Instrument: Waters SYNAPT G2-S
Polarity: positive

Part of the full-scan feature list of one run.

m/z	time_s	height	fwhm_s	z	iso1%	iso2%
171.063	571	3.4e2	178	-	-	-
164.107	571	3.3e2	40	-	-	-
377.322	571	3.1e2	28	-	-	-
164.931	571	3.0e2	101	-	-	-
326.379	571	2.8e2	40	-	-	-
244.844	571	2.8e2	56	-	-	-
531.387	574	2.0e3	36	-	-	-
187.126	574	1.3e3	143	-	-	-
320.863	574	1.1e3	79	-	-	-
200.863	574	8.7e2	64	-	-	-
498.898	574	4.1e2	51	-	-	-
336.837	574	3.6e2	72	-	-	-
660.799	574	3.2e2	28	-	-	-
351.252	574	3.2e2	24	-	-	-
178.135	574	3.2e2	23	-	-	-
184.980	574	3.1e2	48	-	-	-
217.081	574	3.0e2	83	-	-	-
274.170	574	3.0e2	48	-	-	-
329.156	574	2.9e2	111	-	-	-
175.034	574	2.9e2	79	-	-	-
182.895	574	2.8e2	64	-	-	-
365.106	574	2.6e2	52	-	-	-
262.180	574	2.0e2	44	-	-	-
135.091	574	1.9e2	45	-	-	-
252.876	579	1.1e3	107	-	-	-
557.097	579	1.0e3	13	-	-	-
236.168	579	8.3e2	127	-	-	-
541.120	579	7.8e2	13	-	-	-
634.874	579	7.5e2	56	-	-	-
376.317	579	5.7e2	28	-	-	-
329.228	579	5.4e2	56	-	-	-
333.276	579	5.2e2	36	-	-	-
256.263	579	4.5e2	60	-	-	-
388.851	579	4.3e2	100	-	-	-
180.114	579	4.1e2	48	-	-	-
108.081	579	3.9e2	84	-	-	-
284.295	579	3.8e2	36	-	-	-
313.163	579	3.7e2	56	-	-	-
335.255	579	3.6e2	35	-	-	-
221.112	579	3.3e2	36	-	-	-
343.171	579	3.2e2	24	-	-	-
180.102	579	2.2e2	100	-	-	-
218.157	579	2.1e2	28	-	-	-
275.161	579	2.1e2	72	-	-	-
282.221	583	1.1e3	89	-	-	-
114.067	583	1.0e3	64	-	-	-
268.850	583	5.1e2	84	-	-	-
640.819	583	3.0e2	56	-	-	-
277.104	583	2.7e2	80	-	-	-
172.153	583	2.7e2	36	-	-	-
149.107	583	2.4e2	28	-	-	-
100.076	583	2.1e2	107	-	-	-
219.110	583	1.9e2	28	-	-	-
239.089	587	9.0e2	129	-	-	-
301.162	587	8.5e2	242	-	-	-
128.954	587	5.1e2	73	-	-	-
353.265	587	4.8e2	13	-	-	-
181.095	587	4.4e2	28	-	-	-
175.133	587	4.4e2	76	-	-	-
414.274	587	3.7e2	39	-	-	-
126.078	587	3.5e2	90	-	-	-
249.146	587	3.3e2	51	-	-	-
227.955	587	3.2e2	91	-	-	-
325.196	587	2.9e2	60	-	-	-
264.929	587	2.4e2	51	-	-	-
410.856	587	2.4e2	28	-	-	-
174.104	587	2.3e2	24	-	-	-
299.146	587	1.9e2	48	-	-	-
271.151	591	1.1e3	265	-	-	-
250.178	591	6.9e2	52	-	-	-
343.130	591	4.5e2	28	-	-	-
137.071	591	4.0e2	108	-	-	-
304.300	591	3.9e2	52	-	-	-
310.834	591	3.6e2	84	-	-	-
289.178	591	3.6e2	41	-	-	-
273.132	591	3.1e2	28	-	-	-
189.052	591	3.1e2	64	-	-	-
295.151	591	3.0e2	126	-	-	-
349.182	591	3.0e2	71	-	-	-
540.798	591	1.8e2	36	-	-	-
174.128	595	1.0e3	250	-	-	-
501.375	595	7.5e2	20	-	-	-
385.272	595	5.1e2	20	-	-	-
429.238	595	5.1e2	28	-	-	-
139.098	595	3.6e2	84	-	-	-
166.109	595	2.7e2	235	-	-	-
265.141	595	2.5e2	76	-	-	-
156.044	595	2.4e2	39	-	-	-
316.181	595	2.4e2	39	-	-	-
331.208	599	7.5e2	31	-	-	-
379.113	599	6.8e2	20	-	-	-
201.111	599	4.6e2	64	-	-	-
702.853	599	4.0e2	36	-	-	-
225.110	599	3.5e2	72	-	-	-
153.114	599	3.3e2	87	-	-	-
190.133	599	2.9e2	83	-	-	-
313.160	599	2.7e2	23	-	-	-
150.978	599	2.6e2	79	-	-	-
249.185	602	1.3e3	23	-	-	-
176.119	602	7.7e2	20	-	-	-
